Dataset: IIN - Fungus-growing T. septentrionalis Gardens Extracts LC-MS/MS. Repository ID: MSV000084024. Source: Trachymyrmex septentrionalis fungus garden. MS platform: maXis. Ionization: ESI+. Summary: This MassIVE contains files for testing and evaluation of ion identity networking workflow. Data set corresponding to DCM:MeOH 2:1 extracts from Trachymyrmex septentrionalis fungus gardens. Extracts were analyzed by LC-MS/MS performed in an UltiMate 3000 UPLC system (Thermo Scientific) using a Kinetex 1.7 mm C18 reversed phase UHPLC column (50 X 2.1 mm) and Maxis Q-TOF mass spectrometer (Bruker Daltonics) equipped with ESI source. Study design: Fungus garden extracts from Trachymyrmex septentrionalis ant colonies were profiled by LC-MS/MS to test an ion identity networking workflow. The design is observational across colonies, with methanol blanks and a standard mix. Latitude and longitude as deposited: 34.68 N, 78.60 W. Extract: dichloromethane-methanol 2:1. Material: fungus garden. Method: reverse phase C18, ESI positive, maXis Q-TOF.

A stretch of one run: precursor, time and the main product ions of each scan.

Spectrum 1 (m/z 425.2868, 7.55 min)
strong (>30%): 425.287
medium (5-30%): 105.065 173.130 207.019 213.159 300.229 382.322 382.352 383.259 383.314 423.255 423.290
weak (<5%): 137.130 147.102 156.138 179.154 186.069 239.110 243.052 251.131 297.176 410.335

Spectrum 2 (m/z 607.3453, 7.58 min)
strong (>30%): 607.344
weak (<5%): 129.046 162.106 224.133 253.151 307.263 379.113 379.180 380.177 397.177 412.165 414.216 435.179 435.235 439.331 531.282 551.304 551.569 597.769 604.371 605.191 605.416

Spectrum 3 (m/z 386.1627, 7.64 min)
strong (>30%): 135.085 166.984 260.022 386.161
medium (5-30%): 107.047 121.070 128.063 131.085 133.103 135.011 136.024 138.054 145.093 152.027 161.135 167.996 168.999 173.131 177.090 177.134 285.100 303.230

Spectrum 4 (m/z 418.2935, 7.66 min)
strong (>30%): 418.289
medium (5-30%): 106.073 133.105 163.128 167.988 169.000 169.099 171.137 175.120 189.102 193.161 236.141 256.134 281.142 304.147 305.106 306.168 313.308 316.070 364.084 375.245 411.006

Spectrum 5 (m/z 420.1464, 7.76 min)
strong (>30%): 105.070 106.075 253.163
medium (5-30%): 138.098 147.113 163.128 167.993 175.112 183.119 184.116 191.149 197.101 260.009 261.019 262.022 310.318 316.082 318.079 364.077 365.090 366.077 368.378

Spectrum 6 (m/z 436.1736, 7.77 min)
strong (>30%): 105.071 436.178
medium (5-30%): 106.073 129.141 135.084 136.021 152.017 179.079 181.107 184.070 203.096 207.131 223.112 225.146 228.239 283.262 323.133 330.123 332.117 358.123 359.114 359.137

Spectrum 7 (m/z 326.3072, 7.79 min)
strong (>30%): 326.311
medium (5-30%): 109.108 111.083 113.068 119.053 123.047 123.121 142.169 180.861 188.151 199.983 202.127 221.232 239.087 283.159 308.295 323.314 324.210
weak (<5%): 233.072

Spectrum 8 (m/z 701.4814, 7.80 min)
strong (>30%): 701.483
medium (5-30%): 137.069 239.236 563.506 659.284
weak (<5%): 137.130 141.165 191.111 264.087 282.281 309.288 314.339 357.231 377.272 390.270 391.282 394.327 563.588 589.471 640.337 643.427 660.280

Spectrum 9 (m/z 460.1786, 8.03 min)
strong (>30%): 209.132 237.128
medium (5-30%): 103.055 143.085 151.111 192.091 222.107 223.116 237.179 238.132 293.187 294.192 300.049 356.118 356.208 357.110 404.131 457.288
weak (<5%): 133.095 166.987 182.100 295.215

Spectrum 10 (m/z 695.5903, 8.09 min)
strong (>30%): 115.090 121.107 129.095 130.088 133.098 149.128 279.273 362.338 395.335 399.327 417.332 550.500 551.507 599.513 660.596 692.618 693.606 695.594
medium (5-30%): 173.099 396.343 552.516 693.444

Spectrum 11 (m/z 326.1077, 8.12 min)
strong (>30%): 165.977 166.984 199.964
medium (5-30%): 200.965 201.963 242.243
weak (<5%): 166.950 167.978 256.259

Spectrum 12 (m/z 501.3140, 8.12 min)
strong (>30%): 501.312
medium (5-30%): 105.068 121.011 124.118 175.100 176.138 177.058 182.137 194.121 195.063 195.089 197.107 220.082 226.131 241.079 251.051 279.115 291.124 297.133 309.170 335.252 440.226

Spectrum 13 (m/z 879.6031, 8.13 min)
strong (>30%): 879.592
medium (5-30%): 311.291 320.250 325.286 411.307
weak (<5%): 133.084 174.144 206.017 338.265 404.225 464.103 487.226 504.142 577.513 583.477 613.545 617.764 719.475 751.559 818.727 875.581 876.168

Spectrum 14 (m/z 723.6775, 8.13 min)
strong (>30%): 100.114 237.117 362.344 363.348
medium (5-30%): 104.079 109.108 116.078 123.110 149.140 197.089 211.195 254.092 284.094 293.147 297.136 363.310 549.525 550.489 564.518 579.475 579.530 705.539

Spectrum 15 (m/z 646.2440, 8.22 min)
strong (>30%): 438.176 646.235
medium (5-30%): 111.046 115.088 122.997 137.012 225.110 228.084 307.186 397.339 439.183 440.174 568.422 590.390
weak (<5%): 138.007 221.053 255.118 273.213 293.183 490.174 585.266 643.412

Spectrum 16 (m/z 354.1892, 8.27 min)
strong (>30%): 228.051 354.191
medium (5-30%): 118.080 229.054 268.072
weak (<5%): 103.050 104.063 105.074 115.064 117.071 128.058 131.084 132.099 136.055 150.015 157.101 169.986 183.181 269.093 282.084 297.114 311.129

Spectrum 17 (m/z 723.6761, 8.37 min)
strong (>30%): 386.342
medium (5-30%): 295.156 338.344 339.341 383.358 387.345 563.545 721.528
weak (<5%): 278.139 296.164 297.252 386.405 425.330 453.226 491.349 510.838 513.333 549.482 580.335 622.555 705.479 720.451

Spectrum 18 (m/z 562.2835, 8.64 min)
strong (>30%): 247.207
medium (5-30%): 189.130 233.157 248.212 356.113 395.295
weak (<5%): 191.145 231.178 316.085 339.233 357.113 506.214

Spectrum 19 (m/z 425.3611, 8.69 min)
strong (>30%): 425.367
medium (5-30%): 109.065 109.111 112.113 121.091 128.069 149.096 168.014 193.107 207.178 211.009 217.933 219.054 221.996 260.007 260.029 261.262 296.264 316.095 368.239 376.198 378.317

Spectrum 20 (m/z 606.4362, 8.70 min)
strong (>30%): 276.159 322.166
medium (5-30%): 148.070 157.103 176.116 188.102 192.071 217.128 235.129 258.149 277.160 304.157 323.165 388.288 389.301 434.255 434.290 435.294 546.422 547.409 606.445
weak (<5%): 305.149

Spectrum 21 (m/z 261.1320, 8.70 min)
strong (>30%): 118.077 119.074 190.130 200.108 259.105

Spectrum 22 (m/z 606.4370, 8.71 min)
strong (>30%): 276.165 322.161
medium (5-30%): 109.080 119.105 160.070 189.110 193.040 201.132 217.084 220.094 258.147 277.141 304.121 304.149 305.150 323.169 434.278 435.285 548.429 589.456 604.390 604.477

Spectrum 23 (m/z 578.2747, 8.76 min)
strong (>30%): 207.139 356.122 522.221
medium (5-30%): 109.097 172.097 208.140 251.034 252.051 283.245 299.171 300.160 302.057 303.156 316.066 318.088 327.221 353.256 357.131 357.168 466.146 523.227 524.195

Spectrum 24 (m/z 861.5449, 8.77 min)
strong (>30%): 415.181 471.240 527.301 563.248
medium (5-30%): 163.120 219.173 416.148 416.186 471.153 472.261 473.250 527.250 528.302 581.249 581.291 582.278 619.298 675.364 676.393 731.447 732.424 861.547

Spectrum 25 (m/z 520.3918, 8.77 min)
strong (>30%): 250.145
medium (5-30%): 131.089 149.097 163.118 173.103 174.100 190.125 191.112 209.099 214.132 219.103 232.127 241.164 250.092 251.048 251.150 278.140 296.152 337.134 408.229 408.281 520.393

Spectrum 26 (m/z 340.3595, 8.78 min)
strong (>30%): 130.157 256.255 284.288
medium (5-30%): 131.161 158.151 228.228 229.231 257.261 285.294 338.330
weak (<5%): 102.095 109.100 116.107 124.111 125.126 128.141 168.169 186.137 186.186 200.194 210.214 258.260

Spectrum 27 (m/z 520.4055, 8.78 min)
strong (>30%): 250.144
medium (5-30%): 149.096 163.111 190.121 191.107 209.117 232.133 237.109 251.149 278.139 296.146 408.271 520.400
weak (<5%): 121.100 175.112 181.123 192.111 193.123 208.134 236.121 251.050 297.147

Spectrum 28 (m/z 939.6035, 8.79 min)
strong (>30%): 199.954 217.103 301.187 340.366 363.255 367.099 406.169 415.176 459.237 471.236 471.279 554.985 572.378 619.266 892.460 902.787 935.512 937.602
medium (5-30%): 191.147 487.445 528.324 704.573

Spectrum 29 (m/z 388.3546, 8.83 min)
strong (>30%): 304.174 305.173 386.239
medium (5-30%): 109.101 130.157 173.120 187.147 252.228 303.121 305.131 340.363 352.294 386.194

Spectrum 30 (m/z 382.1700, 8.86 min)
strong (>30%): 199.964
medium (5-30%): 165.978 166.987 200.970 201.961
weak (<5%): 167.990 168.981 173.151 200.017

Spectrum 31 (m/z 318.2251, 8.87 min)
strong (>30%): 318.226
medium (5-30%): 149.031
weak (<5%): 152.028 233.089 244.915 247.133 249.811 253.210 255.140 281.063 285.136 316.136 316.195

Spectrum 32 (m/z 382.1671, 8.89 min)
strong (>30%): 199.966
medium (5-30%): 165.979 166.985 167.988 200.969 201.960
weak (<5%): 202.967

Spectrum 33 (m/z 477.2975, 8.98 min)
strong (>30%): 310.310 311.312
medium (5-30%): 128.048 133.085 160.111 167.999 173.021 174.100 177.011 189.178 192.093 196.119 233.114 242.207 284.301 294.307 297.326 310.223 310.261 350.343 377.250 454.054

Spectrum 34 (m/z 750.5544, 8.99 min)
strong (>30%): 164.011 453.214 611.508 748.501 750.558
medium (5-30%): 100.122 109.104 120.979 121.103 123.114 199.974 301.261 481.276 563.509 580.361 605.539 612.481 613.511 705.501 706.507 709.489 711.489

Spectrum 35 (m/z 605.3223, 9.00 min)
strong (>30%): 170.970 181.047
medium (5-30%): 95.080 128.926 130.935 163.061 167.988 172.953 172.981 177.086 182.050 213.013 602.433 603.475 603.545
weak (<5%): 98.983 147.120 161.129 170.902 179.001 247.079 438.216

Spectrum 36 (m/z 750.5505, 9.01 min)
strong (>30%): 164.013 563.498 564.499 705.494 710.479 748.478
medium (5-30%): 95.078 120.965 175.144 218.107 294.280 325.286 453.216 466.106 579.351 589.520 590.514 605.544 611.506 705.536 711.483 747.453

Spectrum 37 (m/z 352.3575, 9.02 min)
strong (>30%): 352.357
medium (5-30%): 167.994
weak (<5%): 108.002 130.123 130.148 130.166 142.127 156.136 157.150 166.982 167.956 168.999 169.989 171.985 243.254 270.279 284.304 297.167 298.186 298.306 311.284 350.199

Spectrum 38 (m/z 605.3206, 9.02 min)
strong (>30%): 167.995 170.971 181.046 213.017 396.148
medium (5-30%): 98.982 107.084 108.067 128.923 136.022 145.103 159.127 171.974 172.960 173.094 187.040 203.148 340.091 397.144 438.343 588.466 602.436

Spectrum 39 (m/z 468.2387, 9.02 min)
strong (>30%): 189.128 191.144 245.189 356.113 357.110
medium (5-30%): 124.114 144.099 147.114 171.119 175.017 181.119 185.132 190.122 213.162 231.179 246.190 285.292 300.062 302.250 350.293 388.259 468.243

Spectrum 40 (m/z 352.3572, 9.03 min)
strong (>30%): 352.358
medium (5-30%): 167.996 298.313
weak (<5%): 124.029 130.161 151.111 166.987 168.996 170.976 200.194 212.198 226.213 242.249 256.271 257.261 270.280 271.285 273.201 273.244 298.357 299.314 350.199

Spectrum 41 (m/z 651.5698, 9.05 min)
strong (>30%): 115.086
medium (5-30%): 95.082 116.074 141.066 159.085 237.217 333.292 351.294 352.267 352.293 353.295 369.302 370.308 377.313 387.308 395.321 397.316 633.560 649.478
weak (<5%): 180.173 378.303 396.310

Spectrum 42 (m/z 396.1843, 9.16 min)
strong (>30%): 199.965
medium (5-30%): 165.975 166.984 200.965 201.957 394.341
weak (<5%): 130.120 134.103 167.986 202.960 220.165 228.233 327.250 337.316 393.395 394.416

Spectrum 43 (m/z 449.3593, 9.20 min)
strong (>30%): 149.030 167.997 224.155 449.365
medium (5-30%): 124.045 132.980 145.098 161.048 183.097 197.117 198.956 205.170 227.039 238.177 240.174 281.230 282.217 337.246 414.345 430.257 435.353 447.363

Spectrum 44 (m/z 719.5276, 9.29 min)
strong (>30%): 327.078 453.217 577.523 578.518 579.354 593.375 594.392 719.532
medium (5-30%): 95.087 111.122 207.129 295.280 454.223 467.217 467.249 563.517 575.497 576.517 580.347 596.404 603.550 717.460

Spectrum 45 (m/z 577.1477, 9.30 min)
strong (>30%): 187.114 243.182 410.163
medium (5-30%): 105.071 159.107 167.992 173.136 174.138 188.119 201.164 202.178 215.181 216.153 229.161 261.136 316.184 354.096 382.171 411.171 412.171 531.380 575.367

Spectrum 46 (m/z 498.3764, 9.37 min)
strong (>30%): 129.072 137.043 207.121
medium (5-30%): 105.035 106.042 113.136 135.033 138.041 163.053 208.116 241.100 495.483
weak (<5%): 111.120 178.087 183.060 205.103 223.119 239.068 283.140 292.304 444.316 496.300

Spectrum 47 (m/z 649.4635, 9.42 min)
strong (>30%): 115.089 647.448 649.465
medium (5-30%): 149.065 213.077 305.196 333.291 351.302 364.351 369.312 378.321 387.325 395.322 397.353 477.325 535.320 537.338 549.488 550.485 589.431 590.447 647.371

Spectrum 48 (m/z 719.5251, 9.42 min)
strong (>30%): 453.218 577.507 578.513 579.343 593.355
medium (5-30%): 136.031 149.136 165.163 167.988 194.997 205.198 216.134 262.138 290.138 308.143 313.262 327.075 454.213 467.236 549.498 563.510 564.507

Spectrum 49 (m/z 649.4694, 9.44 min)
strong (>30%): 115.087 352.292 369.315 549.482 647.436
medium (5-30%): 213.078 215.047 229.062 351.304 351.351 377.302 387.312 474.241 475.300 535.297 537.320 549.524 587.427 588.421 589.455 605.408 646.452

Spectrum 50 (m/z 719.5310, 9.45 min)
strong (>30%): 195.008 265.259 308.155 327.082 467.241 497.285 577.539 578.530 579.366 593.374
medium (5-30%): 121.106 239.232 243.143 266.253 290.148 377.185 442.241 453.219 454.234 498.283 595.380 717.452

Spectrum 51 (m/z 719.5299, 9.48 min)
strong (>30%): 239.237 308.148 327.052 453.225 497.297 563.514 577.529 578.526 593.383 594.373
medium (5-30%): 109.107 195.010 262.118 327.105 577.424 578.437 579.363 580.335 580.418 594.343 635.467 717.570

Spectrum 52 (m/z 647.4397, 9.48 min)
strong (>30%): 549.484 605.431 647.439
medium (5-30%): 95.076 109.104 115.079 137.127 170.092 183.998 212.069 215.042 277.143 351.299 352.044 352.266 371.319 404.092 462.303 535.277 535.335 587.474 606.423

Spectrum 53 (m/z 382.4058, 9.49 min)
strong (>30%): 382.408
medium (5-30%): 130.158 270.279 326.349
weak (<5%): 114.134 130.112 130.134 133.981 143.823 144.136 146.086 192.190 210.168 242.256 302.010 312.317 327.282 327.342 347.266 369.302 380.359 380.397

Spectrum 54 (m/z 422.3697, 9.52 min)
strong (>30%): 111.085 134.097 135.099 148.109 194.110 212.198 220.201 323.266 336.243 337.277 338.336 351.227 394.308 395.314 420.371
medium (5-30%): 158.182 162.122 224.136 246.199 312.213 378.264 420.427

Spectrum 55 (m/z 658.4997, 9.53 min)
strong (>30%): 544.357 546.387 656.483
medium (5-30%): 115.082 124.071 125.133 190.127 191.148 308.237 322.129 375.248 432.231 434.245 545.368 547.352 548.393 549.351 562.505 563.519 564.501 603.392 655.561

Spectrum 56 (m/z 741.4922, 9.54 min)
strong (>30%): 164.010 195.006 265.168 302.213 308.135 308.170 575.418 576.448 576.482 577.529 599.492 600.506 603.548 604.535 738.415 739.428 739.516 739.576
medium (5-30%): 109.111 306.116 458.261 508.351

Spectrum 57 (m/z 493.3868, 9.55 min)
strong (>30%): 381.257 493.385
medium (5-30%): 269.132 382.262
weak (<5%): 111.029 142.158 160.992 182.004 240.257 245.802 304.144 318.779 323.768 336.811 363.777 366.264 383.267 392.357 406.275 408.790 424.778 491.439

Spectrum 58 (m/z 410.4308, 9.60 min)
strong (>30%): 284.309 326.315 326.357
medium (5-30%): 102.090 206.121 285.280 285.302 286.296 327.311 327.331 327.365 328.307 328.356 408.379 408.447
weak (<5%): 100.085 125.086 131.107 241.106 256.238 256.288 393.247

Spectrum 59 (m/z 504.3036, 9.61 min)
strong (>30%): 167.973 168.009
medium (5-30%): 95.083 123.083 123.124 139.114 147.106 149.142 151.109 151.150 168.981 169.928 169.974 170.005 195.192 203.162 236.273 243.170 263.229 264.203 300.231 486.518

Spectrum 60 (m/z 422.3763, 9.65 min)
strong (>30%): 422.371
medium (5-30%): 148.111 336.257 337.270
weak (<5%): 102.071 120.082 134.096 142.117 149.125 162.122 163.135 176.109 176.134 187.026 199.149 240.980 256.258 322.243 323.244 350.283 351.268 353.215

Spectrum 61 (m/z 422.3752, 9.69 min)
strong (>30%): 256.271 336.267
medium (5-30%): 110.110 135.119 148.112 149.104 173.006 192.107 213.961 256.319 337.272 339.093 350.323 351.287 376.211 380.442 396.215 420.425
weak (<5%): 130.123 294.220 353.940 401.437

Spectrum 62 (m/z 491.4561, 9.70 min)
strong (>30%): 284.298 366.373
medium (5-30%): 213.955 265.250 285.290 285.314 318.794 324.276 367.382 368.389 489.357 489.421 489.833
weak (<5%): 221.942 296.970 352.824 397.381 447.219 451.812 453.498 488.399 489.313

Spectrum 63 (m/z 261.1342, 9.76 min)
strong (>30%): 261.134
medium (5-30%): 115.970 139.045 159.965 172.077 184.091 184.111 202.107 217.141 233.904
